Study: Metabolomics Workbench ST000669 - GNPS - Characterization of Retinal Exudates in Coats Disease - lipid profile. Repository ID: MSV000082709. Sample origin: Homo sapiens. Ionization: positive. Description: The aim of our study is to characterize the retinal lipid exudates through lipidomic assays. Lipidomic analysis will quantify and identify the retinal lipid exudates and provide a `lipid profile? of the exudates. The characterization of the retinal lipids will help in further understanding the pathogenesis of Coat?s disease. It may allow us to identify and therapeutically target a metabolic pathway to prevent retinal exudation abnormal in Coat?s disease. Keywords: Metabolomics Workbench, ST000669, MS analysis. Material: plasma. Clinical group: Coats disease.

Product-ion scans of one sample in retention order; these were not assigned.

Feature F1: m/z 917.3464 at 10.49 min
- intense (above 40% of base peak): 612.880, 613.888, 917.336
- faint (below 10%): 611.874, 614.888

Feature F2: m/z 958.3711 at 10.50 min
- intense (above 40% of base peak): 958.367
- moderate (10-40%): 102.127
- faint (below 10%): 59.062, 88.113, 577.521, 941.778, 956.182

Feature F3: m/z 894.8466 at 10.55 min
- intense (above 40% of base peak): 894.838
- moderate (10-40%): 88.113
- faint (below 10%): 59.063, 184.073, 264.267, 369.347, 551.505, 552.508, 575.503, 577.373, 577.512, 578.523, 579.539, 589.524, 591.517, 591.546, 595.470, 597.488, 599.487, 601.492, 601.524, 614.643, 623.523, 806.579, 807.575, 829.631, 829.656, 829.688, 847.653, 847.678, 859.662, 859.691, 859.725, 859.893, 877.711, 891.995

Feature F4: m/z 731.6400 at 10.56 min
- intense (above 40% of base peak): 59.062, 369.353
- moderate (10-40%): 184.074, 259.240
- faint (below 10%): 124.998, 161.128, 189.174, 261.252, 287.278

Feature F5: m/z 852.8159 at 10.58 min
- intense (above 40% of base peak): 552.503, 553.507, 578.519, 579.523
- moderate (10-40%): 551.500, 577.515
- faint (below 10%): 550.487, 607.553, 835.761

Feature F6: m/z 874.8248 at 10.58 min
- intense (above 40% of base peak): 575.499, 577.515, 601.515
- moderate (10-40%): 857.754
- faint (below 10%): 263.236, 603.532, 839.742

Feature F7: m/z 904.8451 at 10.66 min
- intense (above 40% of base peak): 603.527, 604.534, 605.538
- moderate (10-40%): 602.519, 606.547, 607.553, 631.555, 887.795
- faint (below 10%): 575.504, 577.513, 578.518, 579.518, 601.518, 630.548

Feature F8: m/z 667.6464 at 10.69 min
- intense (above 40% of base peak): 369.350, 370.354
- faint (below 10%): 135.116, 147.116, 161.132, 243.210

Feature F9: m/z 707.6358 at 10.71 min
- intense (above 40% of base peak): 707.640
- moderate (10-40%): 59.063, 690.621
- faint (below 10%): 59.087, 614.358, 690.694

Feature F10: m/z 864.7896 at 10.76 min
- intense (above 40% of base peak): 864.796
- moderate (10-40%): 565.516, 577.517, 591.532
- faint (below 10%): 551.501, 563.501, 579.531, 593.554, 605.545, 847.783

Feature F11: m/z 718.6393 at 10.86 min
- intense (above 40% of base peak): 369.350, 397.379
- moderate (10-40%): 718.644
- faint (below 10%): 135.120, 147.116, 161.133, 184.068, 189.167, 243.210, 247.233, 287.269, 370.353, 371.347

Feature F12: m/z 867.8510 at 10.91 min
- intense (above 40% of base peak): 579.531, 580.534

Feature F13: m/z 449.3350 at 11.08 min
- intense (above 40% of base peak): 59.061, 449.337
- moderate (10-40%): 102.127

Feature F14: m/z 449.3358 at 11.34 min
- intense (above 40% of base peak): 59.062, 449.337
- faint (below 10%): 266.947, 388.888, 432.351

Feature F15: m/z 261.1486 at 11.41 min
- intense (above 40% of base peak): 98.975, 99.980, 158.998, 159.998, 201.071
- moderate (10-40%): 54.989, 140.001, 141.005, 142.017, 159.027, 178.050, 200.024
- faint (below 10%): 177.002

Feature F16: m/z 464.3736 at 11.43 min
- intense (above 40% of base peak): 74.098
- moderate (10-40%): 88.112, 171.130, 382.298, 429.086, 429.366, 431.088
- faint (below 10%): 324.996, 359.955, 403.965, 431.069, 447.342

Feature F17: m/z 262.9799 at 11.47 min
- intense (above 40% of base peak): 104.993, 143.052, 262.981
- moderate (10-40%): 98.976, 101.009, 142.973, 143.016, 180.974, 203.074, 203.108
- faint (below 10%): 82.998, 88.111, 101.020, 101.943, 143.028, 144.030, 159.038, 162.008, 181.020, 203.121, 221.123

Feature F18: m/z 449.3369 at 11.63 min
- intense (above 40% of base peak): 59.062, 449.336
- faint (below 10%): 102.128, 389.121, 431.889

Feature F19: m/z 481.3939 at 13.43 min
- intense (above 40% of base peak): 88.112, 420.966, 481.397
- moderate (10-40%): 89.115, 256.964, 256.999, 316.900, 338.966, 413.263, 421.054
- faint (below 10%): 90.122, 132.138, 198.958, 214.953, 275.013, 298.899, 300.989, 334.951, 345.940, 356.967, 361.015, 361.046, 373.981, 377.232

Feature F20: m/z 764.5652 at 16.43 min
- intense (above 40% of base peak): 764.568
- moderate (10-40%): 102.128, 579.526
- faint (below 10%): 88.113, 184.073, 413.273, 575.502, 616.164, 617.153, 617.175
